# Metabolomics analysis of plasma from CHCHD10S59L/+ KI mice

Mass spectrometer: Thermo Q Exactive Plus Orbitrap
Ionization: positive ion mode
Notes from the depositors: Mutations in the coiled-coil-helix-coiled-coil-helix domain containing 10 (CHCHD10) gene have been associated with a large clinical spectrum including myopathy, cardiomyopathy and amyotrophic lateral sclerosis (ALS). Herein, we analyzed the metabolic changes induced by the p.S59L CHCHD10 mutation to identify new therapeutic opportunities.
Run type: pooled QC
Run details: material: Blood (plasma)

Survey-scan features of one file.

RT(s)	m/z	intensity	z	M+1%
416	227.969	8.0e5	-	-
416	846.541	1.8e6	1	42
416	106.087	1.8e6	-	-
416	309.932	6.2e5	-	-
416	61.041	5.2e5	-	-
416	98.985	5.3e5	-	-
417	104.053	2.0e6	1	6
417	478.294	8.2e5	1	31
417	125.000	7.0e5	-	-
417	116.071	2.1e6	-	-
418	209.997	5.7e5	-	-
418	133.032	3.1e6	1	6
418	125.000	9.8e5	-	-
418	792.593	6.2e5	1	49
418	102.056	5.6e5	-	-
418	116.071	2.2e6	-	-
418	796.587	8.6e5	1	60
419	86.097	1.6e6	-	-
419	805.559	7.1e5	-	-
419	106.087	1.6e6	1	10
419	98.985	9.2e5	-	-
419	83.061	9.0e5	-	-
420	118.087	2.0e6	-	-
420	454.294	9.9e5	-	-
420	125.000	1.0e6	-	-
420	112.896	7.9e5	-	-
420	804.556	1.4e6	-	-
422	768.592	1.3e6	1	55
422	98.985	1.3e6	-	-
422	818.512	1.0e6	1	57
422	116.071	2.3e6	-	-
422	122.097	1.5e6	-	-
423	144.066	1.2e6	-	-
423	141.959	6.6e5	-	-
423	781.559	3.5e6	-	-
423	106.087	1.5e6	-	-
424	834.588	6.1e5	-	-
424	800.619	3.3e6	1	46
424	98.985	1.4e6	-	-
424	237.087	9.8e5	1	16
